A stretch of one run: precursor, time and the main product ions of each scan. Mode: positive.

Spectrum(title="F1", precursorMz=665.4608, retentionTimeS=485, mz=np.array([85.0968,87.0402,97.1000,125.0541,125.0937,135.0801,184.0700,189.1086,195.1155,211.0950,217.1414,311.2943,387.2343,409.2096,410.2208,459.3368,477.3544,505.3516,506.3658,645.5082,649.4246,662.4249,662.9177,663.3525,663.4304,663.4696,663.9100,665.4612]), i=np.array([18,18,23,21,62,20,61,26,20,35,17,56,17,35,16,15,34,18,21,15,16,42,32,17,56,65,28,999]))

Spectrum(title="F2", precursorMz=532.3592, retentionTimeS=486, mz=np.array([89.0590,99.1118,111.1152,113.1294,133.0831,135.1021,142.0771,153.1154,177.1130,227.1318,276.1554,305.2233,321.1498,336.7546,373.2533,377.2155,395.2294,395.7263,478.3442,508.3825,521.3593,521.8767,529.3862,529.4115,529.8805,530.3707,530.4188,532.3591]), i=np.array([43,24,25,17,36,12,12,13,31,20,12,14,12,12,12,14,29,35,12,17,36,25,34,26,18,15,15,999]))

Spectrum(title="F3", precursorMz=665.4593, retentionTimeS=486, mz=np.array([91.0512,123.1149,125.0936,184.0716,185.0678,221.1507,243.1489,246.1372,299.2827,307.2616,309.2863,310.2848,311.2945,335.2218,409.2227,477.3457,478.3930,505.3311,509.3702,661.8990,662.4009,662.4615,662.9089,662.9440,663.0914,663.4206,663.4556,665.4586]), i=np.array([25,26,22,127,27,21,19,20,25,23,39,21,90,24,34,23,20,20,21,24,65,42,24,36,24,87,113,999]))

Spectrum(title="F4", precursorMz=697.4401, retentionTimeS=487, mz=np.array([121.0598,143.1136,176.0848,199.1293,200.1327,213.1091,215.1290,239.2640,293.2143,309.2784,311.2928,325.3040,475.3301,525.3370,544.7670,545.2368,555.8879,660.5421,681.5287,693.9368,694.4608,694.9638,695.3455,695.4513,695.4980,695.6868,695.9365,697.4456]), i=np.array([56,54,48,205,59,75,47,54,63,88,198,57,60,53,47,47,45,50,47,53,179,241,57,266,161,47,138,999]))

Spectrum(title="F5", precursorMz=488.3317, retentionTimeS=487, mz=np.array([81.0667,89.0579,90.0604,96.0937,99.1091,127.1487,133.0757,137.0944,144.0686,161.1374,173.1146,177.1163,188.1040,210.1184,221.1333,235.1511,297.3239,313.2669,343.3051,349.1802,351.2035,352.2055,358.7641,467.4043,477.3624,483.5297,485.7579,488.3336]), i=np.array([23,57,16,26,14,21,27,17,16,22,15,39,16,23,21,15,28,26,15,21,16,16,16,16,20,18,16,999]))

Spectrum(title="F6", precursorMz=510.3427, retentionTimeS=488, mz=np.array([97.1024,111.1171,145.0935,153.1322,163.1075,169.1936,183.1088,199.1108,207.1004,221.0769,225.1097,331.1984,401.7260,407.7523,425.2842,431.2376,467.3519,468.3506,474.3465,481.2473,491.3870,493.3953,499.3458,499.8820,507.3635,507.8088,507.8339,510.3449]), i=np.array([40,42,33,38,38,28,29,29,28,29,35,28,41,38,33,40,215,109,36,31,43,31,29,47,60,29,33,999]))

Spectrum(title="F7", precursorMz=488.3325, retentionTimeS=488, mz=np.array([108.0853,123.1154,133.0898,141.1648,166.0901,170.1179,173.1178,175.1234,189.0930,193.1544,195.1369,210.1157,211.1232,221.1326,231.1510,233.1154,251.0589,269.2261,282.2705,310.1022,351.7002,422.2319,457.7639,477.3196,485.3661,486.3912,486.8323,488.3335]), i=np.array([49,27,56,27,29,27,26,25,22,25,30,38,24,35,23,111,24,23,31,31,24,27,30,26,78,27,33,999]))

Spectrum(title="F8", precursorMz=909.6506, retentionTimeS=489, mz=np.array([133.0875,143.1065,177.1077,244.1664,283.2746,309.2829,310.2844,311.2863,326.2770,467.3467,639.3618,665.8791,825.5121,837.0211,850.3888,905.0798,905.5900,905.6794,906.0701,906.1761,906.5541,906.5989,906.7167,906.8939,907.0632,907.5849,908.1039,909.6512]), i=np.array([11,14,10,7,8,8,18,7,8,15,7,7,8,7,8,14,23,27,20,10,24,20,16,9,14,73,21,999]))

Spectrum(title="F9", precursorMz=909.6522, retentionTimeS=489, mz=np.array([89.0547,209.1488,300.2388,309.2779,310.2859,312.2765,314.2140,321.2657,329.1494,339.3334,415.3621,444.2890,752.4398,877.5751,893.6949,905.5776,905.6632,905.7029,906.0719,906.5424,906.6092,906.6661,906.7184,907.0785,907.5741,907.8344,908.0699,909.6501]), i=np.array([9,10,8,22,8,8,7,9,7,7,8,7,7,10,7,14,22,27,10,35,33,17,9,9,38,9,15,999]))

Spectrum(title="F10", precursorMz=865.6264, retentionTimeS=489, mz=np.array([89.0606,121.0529,159.1351,177.1115,215.1279,281.1367,283.2549,291.2048,309.2769,311.3003,326.2426,411.3072,416.3565,416.3867,475.3026,480.3513,856.0247,861.5396,861.5954,861.6824,862.0602,862.5590,862.6633,863.0535,863.1873,863.5718,864.0536,865.6218]), i=np.array([18,11,12,14,22,12,24,17,37,30,14,12,20,12,12,12,19,29,38,24,38,67,41,20,20,112,72,999]))

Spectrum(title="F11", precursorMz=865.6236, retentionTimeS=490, mz=np.array([90.0629,151.1121,177.1090,209.1075,233.1719,239.1644,241.1402,283.2508,310.2867,312.3320,339.3163,477.3504,544.8289,592.3775,744.9934,861.5131,861.5610,861.6606,861.8693,862.0307,862.2701,862.5472,862.6170,863.0809,863.5482,863.6704,864.0616,865.6252]), i=np.array([13,7,9,7,11,8,7,9,10,7,11,8,7,8,7,9,17,23,8,14,7,40,19,13,52,11,34,999]))

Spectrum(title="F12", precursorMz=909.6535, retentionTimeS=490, mz=np.array([89.0576,117.0950,215.1318,279.2378,295.0690,307.2678,309.2782,311.2934,312.2966,336.8801,361.2151,415.3601,416.3674,509.3849,778.4869,904.4145,905.5590,905.6389,906.0232,906.1111,906.5594,906.6135,906.8919,907.0886,907.1609,907.6091,908.0914,909.6498]), i=np.array([46,31,39,39,39,33,57,165,34,30,30,36,50,39,42,35,54,41,46,58,65,89,33,56,34,168,86,999]))

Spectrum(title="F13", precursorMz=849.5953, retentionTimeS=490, mz=np.array([199.1308,215.1334,227.1228,261.1755,283.2620,307.2656,309.2766,311.2942,335.2924,437.3503,536.1498,537.2916,599.4050,785.5874,842.8958,845.5242,845.5911,846.0396,846.5255,846.5995,847.0349,847.2436,847.4799,847.5641,847.6103,847.8387,848.0343,849.5916]), i=np.array([53,34,32,32,31,33,40,43,36,33,32,31,33,31,34,49,85,53,116,57,69,45,53,143,154,38,108,999]))

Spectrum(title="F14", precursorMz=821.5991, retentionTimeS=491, mz=np.array([117.0917,175.1294,177.1125,183.1086,184.0733,199.1331,215.1286,289.2091,307.2602,309.2764,311.2930,323.2558,327.2036,397.3406,735.4726,735.9659,817.5156,817.6086,818.0341,818.5170,818.5809,818.6402,819.0212,819.1725,819.5232,819.5590,820.0239,821.5985]), i=np.array([9,10,12,9,28,9,11,9,9,11,11,12,14,10,14,15,26,14,14,34,18,14,26,10,46,53,24,999]))

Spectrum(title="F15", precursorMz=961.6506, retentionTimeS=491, mz=np.array([127.0812,177.1137,216.1349,253.1387,259.0763,293.1709,297.0093,305.1514,309.2760,311.2939,361.2081,398.2267,445.3027,477.3507,489.3524,542.2984,695.9302,705.3915,952.5441,957.1323,957.5504,957.6529,957.7005,958.6406,959.5576,959.6291,959.7020,961.6491]), i=np.array([14,13,16,13,13,13,15,16,33,35,19,14,17,17,13,14,13,16,18,15,13,88,50,55,27,54,47,999]))

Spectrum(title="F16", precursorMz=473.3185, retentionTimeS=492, mz=np.array([85.1001,115.0733,161.1340,163.1397,177.1289,229.1547,249.0673,250.0710,251.0795,281.1919,305.1315,306.1339,307.1380,311.2883,325.3298,334.7421,361.1114,361.1928,362.1964,363.1906,363.2253,417.2570,418.2594,419.2619,456.3454,470.4123,471.3289,473.3191]), i=np.array([23,24,22,21,25,21,532,54,24,22,508,96,41,29,23,31,28,999,145,57,26,652,202,30,23,22,31,881]))

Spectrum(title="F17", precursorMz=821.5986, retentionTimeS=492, mz=np.array([155.1064,180.1297,184.0712,199.1337,209.1199,266.1725,277.2350,279.1557,309.2802,425.3152,435.3103,436.7477,500.2857,555.3888,646.4374,662.0823,723.5475,811.0120,817.5791,818.0067,818.2321,818.5159,818.6307,819.0155,819.5328,819.8469,820.0168,821.5981]), i=np.array([8,8,27,7,7,7,9,8,16,9,7,8,7,7,10,7,7,7,35,33,7,42,11,20,56,8,23,999]))

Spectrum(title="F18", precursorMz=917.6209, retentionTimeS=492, mz=np.array([117.0939,182.1351,215.1256,263.1349,277.1818,283.2777,309.2722,311.2994,312.2966,495.3017,619.4428,677.9838,729.5090,730.5360,832.5259,833.5330,834.5451,906.5233,913.5379,913.6118,913.6652,914.0715,914.5991,915.0611,915.5123,915.6360,916.0974,917.6191]), i=np.array([10,11,11,12,12,12,20,61,31,11,13,12,12,11,14,13,11,10,13,34,63,14,40,23,18,40,25,999]))

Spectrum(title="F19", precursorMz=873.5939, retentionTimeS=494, mz=np.array([133.0840,137.0969,137.1344,148.1241,184.0756,199.1453,215.1340,275.2001,311.2923,312.3000,390.2520,445.4018,589.3123,685.4836,789.0098,790.5057,869.4831,869.6058,869.6460,870.0435,870.5306,870.6090,870.6950,871.0322,871.5415,871.6187,872.0379,873.5929]), i=np.array([11,13,15,10,52,11,24,10,26,31,10,11,11,17,16,20,11,56,41,22,34,36,20,29,63,43,34,999]))

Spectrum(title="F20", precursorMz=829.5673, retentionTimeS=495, mz=np.array([93.0666,95.0817,121.1022,177.1175,184.0760,216.1317,309.2764,311.2936,312.2960,429.3713,543.4828,641.4645,748.4918,813.5067,825.5323,825.5891,826.0046,826.5244,826.5787,826.6542,827.0161,827.0823,827.1821,827.5239,827.6165,827.7021,828.0261,829.5660]), i=np.array([13,12,16,14,30,19,15,35,25,16,13,17,12,12,35,34,21,60,35,14,66,22,12,58,29,22,25,999]))

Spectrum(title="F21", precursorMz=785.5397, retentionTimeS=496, mz=np.array([117.0903,133.0954,145.0993,153.0926,184.0741,199.1265,214.1202,309.2779,310.2808,311.2947,312.2936,323.2452,483.3857,501.2666,542.6442,597.4389,606.5450,624.5654,765.5232,779.1815,781.4873,781.9672,782.5001,782.9940,783.5118,783.7962,784.0026,785.5411]), i=np.array([20,11,11,17,25,25,9,29,13,45,19,10,13,16,9,12,17,20,13,13,22,26,59,36,66,10,28,999]))

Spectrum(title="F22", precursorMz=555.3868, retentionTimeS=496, mz=np.array([83.0827,89.0551,101.0697,111.0788,121.0956,127.0773,139.0722,189.0979,220.2063,222.8570,231.1168,236.1385,244.2130,253.2081,277.1401,279.1888,285.2205,310.0947,319.2356,366.2394,437.2383,552.3834,552.8704,553.3036,553.3630,553.4980,553.8774,555.3857]), i=np.array([32,39,31,31,37,36,33,30,36,33,28,31,32,54,33,38,31,28,30,28,28,31,33,33,335,32,180,999]))

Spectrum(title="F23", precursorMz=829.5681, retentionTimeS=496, mz=np.array([117.0896,133.0858,184.0717,199.1328,215.1281,275.2058,288.1442,309.2773,311.2923,331.1899,400.2527,660.4664,751.4910,825.5195,825.5627,826.0281,826.5212,826.6089,826.6823,826.8425,827.0203,827.4167,827.4980,827.5549,827.6042,827.7159,828.0161,829.5597]), i=np.array([59,84,206,123,57,59,54,267,292,65,59,55,77,183,212,87,396,227,63,71,276,111,115,309,161,133,166,999]))

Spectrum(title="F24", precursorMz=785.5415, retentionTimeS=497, mz=np.array([117.0916,175.1343,177.1162,199.1352,204.1537,213.1241,215.1418,233.1787,309.2841,310.2765,311.2955,312.2997,323.2569,609.3510,624.5540,704.4456,769.5825,781.5187,781.5854,781.9915,782.4826,782.5810,782.9979,783.5116,783.6533,783.8649,784.0120,785.5403]), i=np.array([21,12,15,22,15,12,11,11,25,15,29,13,13,11,14,17,16,41,26,29,105,21,58,80,11,21,17,999]))

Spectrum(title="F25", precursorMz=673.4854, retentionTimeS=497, mz=np.array([89.0605,97.0984,133.0840,171.1369,214.1502,215.1252,227.1325,265.2637,283.2626,293.2104,299.6987,307.2579,308.2659,309.2791,311.2939,324.2796,339.3282,415.2271,434.2105,542.8945,639.4354,656.4421,669.9211,670.4374,671.4550,671.5009,671.9338,673.4876]), i=np.array([58,33,37,42,28,42,55,44,88,26,26,34,27,90,59,27,46,31,30,34,34,27,54,71,114,132,34,999]))

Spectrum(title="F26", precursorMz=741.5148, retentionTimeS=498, mz=np.array([89.0573,131.1102,175.0992,199.1337,283.2617,309.2780,311.2912,311.8561,312.3034,368.0780,455.2488,482.7715,483.3695,682.4542,722.0273,737.4594,737.5225,737.5534,737.9694,738.4558,738.5223,738.8018,738.9597,739.4843,739.5729,739.9679,740.0079,741.5134]), i=np.array([14,8,9,9,14,14,31,8,10,9,9,10,11,10,10,9,9,10,22,37,20,14,35,45,18,13,16,999]))

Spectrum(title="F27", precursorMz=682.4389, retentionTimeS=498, mz=np.array([133.0846,167.1106,173.1391,184.0750,185.0720,187.1318,191.1051,211.1326,213.1128,215.1231,309.2753,311.2930,312.2932,323.2639,345.2452,423.3515,468.3787,531.8129,665.4276,671.4416,678.9476,679.0740,679.4626,679.9545,680.3649,680.4217,680.4687,682.4355]), i=np.array([66,45,56,118,45,59,51,45,55,48,193,77,86,69,70,48,53,52,59,60,114,65,497,202,63,184,285,999]))

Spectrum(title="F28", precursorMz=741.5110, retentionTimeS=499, mz=np.array([161.1214,185.1527,215.0853,215.1226,239.1644,301.1250,309.2793,311.2927,387.2509,423.3553,435.3470,457.2388,483.3646,647.1105,696.4662,718.4637,724.5192,737.4719,737.5281,737.9796,738.4611,738.4929,738.9733,739.4744,739.5112,739.7870,739.9663,741.5129]), i=np.array([24,26,40,26,28,24,42,60,25,28,26,33,36,25,23,28,34,34,49,46,112,70,125,100,108,28,32,999]))

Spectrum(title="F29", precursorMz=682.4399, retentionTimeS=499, mz=np.array([89.0568,123.1154,133.0840,143.1088,157.0872,161.0983,171.1371,173.0779,177.1132,188.1349,227.1270,296.1770,309.2790,339.3252,357.2780,437.2427,492.2611,555.8563,678.5071,678.9464,679.1512,679.3753,679.4533,679.6010,679.9374,680.4629,680.9139,682.4413]), i=np.array([63,111,144,61,82,63,159,98,119,63,65,67,285,145,61,67,69,61,113,251,67,73,576,63,239,291,78,999]))

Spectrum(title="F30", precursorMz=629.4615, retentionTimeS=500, mz=np.array([101.0565,125.0970,133.0824,173.1320,181.1574,183.1064,215.2018,217.1532,283.2687,311.2899,313.2746,315.2448,344.2918,345.1841,357.2172,425.3538,427.3579,533.3449,569.3899,571.4102,611.3920,625.9357,626.2983,626.3995,627.3701,627.4349,627.4843,629.4593]), i=np.array([24,51,24,34,48,32,26,26,39,26,46,24,24,34,26,26,47,24,25,31,27,29,35,60,26,65,77,999]))

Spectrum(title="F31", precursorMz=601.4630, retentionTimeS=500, mz=np.array([83.0816,125.0028,135.1211,141.1620,155.1765,165.1021,169.1019,181.1157,271.2500,273.1451,284.2713,298.1764,311.2950,322.2239,326.2473,326.3060,352.3065,410.8680,411.3599,415.2289,424.3659,503.3165,598.3961,598.4667,599.4031,599.8769,599.9156,601.4576]), i=np.array([31,28,45,27,28,40,36,27,32,28,30,30,34,28,36,38,28,28,229,46,43,28,35,45,149,44,39,999]))

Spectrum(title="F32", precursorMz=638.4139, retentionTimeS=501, mz=np.array([102.9724,135.0409,171.1406,174.1316,177.1151,213.0302,213.0714,227.2183,277.2136,308.2483,309.2812,310.2809,311.2722,311.3140,313.3463,324.7317,339.3238,369.2339,375.2491,453.3693,564.3873,567.5181,635.3815,635.4444,635.9259,636.4370,636.8978,638.4083]), i=np.array([56,56,219,56,64,59,78,61,57,61,142,99,54,78,56,70,96,57,94,66,56,85,134,200,209,229,89,999]))

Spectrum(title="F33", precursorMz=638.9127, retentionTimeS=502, mz=np.array([85.1020,89.0578,99.0787,157.1205,171.1188,175.0957,273.0457,309.2747,311.2982,362.8614,397.3133,423.3612,429.3035,429.4075,430.3843,431.3146,449.2365,463.3683,491.3954,500.3512,506.2292,632.4559,635.4417,635.4814,636.4313,636.8806,636.9329,638.9122]), i=np.array([67,53,80,52,81,52,48,133,117,50,48,80,52,61,52,53,53,55,50,58,66,59,264,184,206,50,66,999]))

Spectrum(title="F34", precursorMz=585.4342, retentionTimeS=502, mz=np.array([121.1042,122.0412,124.0891,140.0800,141.0913,168.9750,215.1240,229.1598,235.1262,242.7216,255.1757,258.0701,311.3114,323.2030,368.3232,381.3607,404.0668,414.3788,494.0109,558.0161,581.8776,582.3806,582.4506,583.3597,583.4126,583.4723,583.5090,585.4327]), i=np.array([46,25,25,28,29,29,25,35,27,30,32,28,40,27,33,28,26,31,27,129,28,89,26,47,65,45,26,999]))

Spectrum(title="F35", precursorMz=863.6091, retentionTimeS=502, mz=np.array([89.0552,117.0861,121.1009,137.0950,201.1630,202.1360,283.2692,309.2737,312.3028,340.3308,429.3773,430.3703,431.2275,838.5414,848.9464,859.4846,859.5427,859.5872,859.6344,860.0495,860.1049,860.5422,861.0718,861.3074,861.5521,861.6232,861.9332,863.6052]), i=np.array([22,25,25,26,30,21,37,22,22,31,80,37,28,28,25,22,35,38,37,22,36,71,40,26,117,87,27,999]))

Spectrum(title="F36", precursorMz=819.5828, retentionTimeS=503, mz=np.array([117.0894,133.0876,184.0732,185.0751,189.1177,199.1288,283.2638,309.2844,311.2934,325.2658,339.3220,340.3245,341.2022,734.9775,747.5336,815.5613,815.6268,815.7078,816.0120,816.0529,816.5286,816.6064,817.0147,817.0837,817.4000,817.5548,818.0322,819.5811]), i=np.array([31,17,52,20,21,18,37,19,29,24,19,30,19,17,24,76,37,19,31,37,43,26,60,30,18,111,38,999]))

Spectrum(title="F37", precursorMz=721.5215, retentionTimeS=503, mz=np.array([81.0667,91.0565,117.1058,127.0332,137.1319,171.0628,171.1400,173.1115,199.1667,215.1254,223.0953,267.1564,284.2670,309.2810,311.2962,545.3717,603.4564,613.5632,645.9332,707.5921,717.4910,717.9575,718.4480,718.9393,718.9994,719.4869,719.9562,721.5197]), i=np.array([45,31,29,30,27,34,30,34,56,31,33,32,36,92,36,27,31,32,30,30,49,42,67,38,61,183,40,999]))

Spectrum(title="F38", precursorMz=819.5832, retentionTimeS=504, mz=np.array([104.0860,169.0905,179.1465,184.0719,185.0722,189.0942,262.2094,264.1653,309.2816,311.2290,323.2604,429.2931,429.3717,631.4166,736.4902,742.4738,793.5166,797.5632,815.5490,815.6192,816.0567,816.4695,816.5632,817.0217,817.5511,817.7036,818.0281,819.5799]), i=np.array([24,22,18,48,35,20,22,18,50,21,22,18,22,18,19,20,18,19,161,106,130,24,122,68,126,29,56,999]))

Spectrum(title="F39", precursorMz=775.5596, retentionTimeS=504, mz=np.array([89.0569,115.0738,175.1294,184.0708,185.1093,189.1280,214.1375,273.1894,282.1221,283.2668,307.2626,309.2859,325.2218,389.2578,429.3720,496.3262,525.3508,612.5077,723.9321,771.4676,771.5162,772.0143,772.4703,772.5264,772.9986,773.5273,773.9927,775.5543]), i=np.array([12,17,14,11,18,12,14,18,11,12,16,30,19,15,14,14,12,12,12,19,35,51,17,45,28,65,25,999]))

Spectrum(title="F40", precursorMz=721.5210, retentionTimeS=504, mz=np.array([81.0296,133.0923,149.0956,155.0641,158.1251,185.1165,211.0896,215.1225,232.0908,233.1923,283.2638,291.2112,309.2792,311.2935,312.2953,524.2706,551.4055,592.8811,642.4193,702.4697,709.4037,717.9396,718.4655,718.5537,718.9600,719.4786,719.9931,721.5196]), i=np.array([17,19,18,26,17,17,26,24,39,20,18,20,68,40,27,23,17,17,19,23,21,23,63,27,20,153,21,999]))

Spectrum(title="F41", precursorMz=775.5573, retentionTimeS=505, mz=np.array([89.0579,115.0741,175.1326,185.1161,186.1265,199.1319,209.1335,233.1764,283.2595,309.2817,311.2916,337.2293,340.3309,447.2934,487.3187,590.0713,612.5345,613.5083,655.4406,757.5162,771.4954,772.0196,772.5254,773.0195,773.5267,773.9697,774.0095,775.5560]), i=np.array([15,16,31,14,15,10,11,19,15,19,22,10,12,12,12,11,26,17,10,12,30,81,42,37,104,18,25,999]))

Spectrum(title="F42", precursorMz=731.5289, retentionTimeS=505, mz=np.array([109.1009,133.0811,199.1358,227.0907,259.1297,267.1225,283.2646,309.2804,310.2856,311.2939,418.3318,429.3734,473.8033,536.8396,568.4957,690.4120,723.4748,727.5164,727.9821,728.4260,728.4628,728.5335,728.9153,728.9973,729.4804,729.5380,729.9548,731.5275]), i=np.array([12,16,15,12,11,11,10,19,15,16,11,11,11,11,16,10,10,14,16,17,15,39,12,15,55,59,23,999]))

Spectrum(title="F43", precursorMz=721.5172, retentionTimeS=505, mz=np.array([89.0568,97.0635,127.0445,133.0869,145.1030,153.1282,159.1153,171.0493,237.1524,283.2663,305.2153,311.2922,339.3278,395.3483,474.2953,503.3101,620.9195,663.4766,702.4894,717.4846,717.7508,718.4723,718.4980,718.5823,718.9535,719.4839,719.9767,721.5198]), i=np.array([44,26,20,22,32,26,23,21,21,25,20,44,49,21,26,24,24,21,35,35,24,44,49,35,40,93,48,999]))

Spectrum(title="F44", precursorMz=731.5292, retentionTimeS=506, mz=np.array([133.0602,175.1346,179.1111,199.1275,215.1170,227.1238,233.1353,255.2057,267.2633,275.1957,283.2644,293.2076,309.2816,340.3267,419.2223,427.2950,573.4126,686.4476,727.5065,728.5074,728.9703,729.1412,729.3840,729.5018,729.5262,729.9583,730.0084,731.5293]), i=np.array([7,13,7,7,10,6,7,7,7,7,19,6,14,6,15,6,8,7,9,17,8,9,8,34,31,15,12,999]))

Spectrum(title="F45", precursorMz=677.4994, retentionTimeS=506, mz=np.array([87.0417,108.0839,119.1023,161.1172,175.1305,199.0945,209.1214,215.0905,216.0940,227.1217,251.1871,309.2760,311.2941,403.2549,413.3825,499.4293,591.3752,618.4056,673.4904,673.9457,674.4413,674.4895,674.9380,674.9982,675.4513,675.5035,675.9502,677.4969]), i=np.array([27,27,19,20,24,23,26,25,22,34,19,37,57,22,21,21,20,20,20,20,53,135,25,91,89,67,23,999]))

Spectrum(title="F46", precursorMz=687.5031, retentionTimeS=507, mz=np.array([123.0750,185.0652,213.1072,228.1735,241.1962,263.9231,309.2804,319.2356,355.0677,367.2034,375.2012,431.2595,432.2419,446.1180,648.2070,671.4963,672.4714,683.4922,683.5594,683.9351,684.4193,684.5205,684.9378,685.2911,685.4419,685.4852,685.9274,687.5021]), i=np.array([9,6,7,7,6,8,15,6,8,6,18,9,6,8,6,10,7,13,12,12,16,17,9,6,26,45,11,999]))

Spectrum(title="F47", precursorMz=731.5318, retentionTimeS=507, mz=np.array([103.0759,121.1022,123.1170,133.0829,171.1387,177.1129,184.0672,189.1289,207.1590,214.1650,253.1797,283.2581,309.2838,321.2561,322.2485,347.1969,380.2571,419.2259,551.3046,582.3210,625.4356,727.5440,727.9221,728.4515,728.5505,729.5167,729.9669,731.5294]), i=np.array([18,17,22,21,26,18,19,18,20,20,17,22,38,20,17,18,22,24,18,17,18,38,17,34,26,130,44,999]))

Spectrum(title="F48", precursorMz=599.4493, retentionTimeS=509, mz=np.array([171.1161,185.1580,239.0856,322.3151,339.9675,341.3352,378.2981,393.3419,409.3510,411.3643,437.3897,443.3529,560.4949,561.5053,562.4667,579.4675,581.5418,589.4326,596.3750,596.4166,596.4573,596.8925,597.3317,597.4327,597.8979,599.4502]), i=np.array([9,5,6,5,5,5,5,6,7,12,6,6,8,6,5,5,8,6,10,12,6,5,7,24,5,999]))

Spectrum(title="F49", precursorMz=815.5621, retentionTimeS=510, mz=np.array([117.0890,141.0984,175.1310,184.0711,215.1558,233.1740,239.1671,307.2667,309.2736,310.2802,325.2699,661.4672,719.4238,730.9607,737.4924,811.5326,811.5767,811.9739,812.0235,812.0788,812.5286,812.9850,813.0352,813.1295,813.5142,813.5820,813.6870,815.5622]), i=np.array([33,34,40,167,46,32,39,70,57,56,40,38,28,48,31,135,115,38,120,50,189,36,157,42,97,182,51,999]))

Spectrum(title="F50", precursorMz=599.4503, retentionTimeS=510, mz=np.array([133.0807,179.1047,193.1203,283.2635,287.1404,411.3607,560.5289,561.4961,561.5251,579.4709,581.4188,596.4161,597.2936,597.4238,597.5066,597.8967,599.4485]), i=np.array([6,5,5,6,5,6,6,6,5,5,7,11,9,18,17,6,999]))

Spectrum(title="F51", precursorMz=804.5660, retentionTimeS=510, mz=np.array([99.0789,100.0829,115.0750,117.0900,157.1018,175.1175,184.0721,185.1166,186.1248,214.1366,215.1452,233.1734,244.1608,255.1599,273.1892,302.2025,302.7214,311.2957,447.2990,487.3259,795.5491,800.5522,800.5861,801.5089,801.5750,802.5212,802.5583,803.0137]), i=np.array([241,195,452,999,293,218,564,290,630,310,623,560,340,185,343,247,191,244,191,191,195,270,284,429,795,363,412,406]))
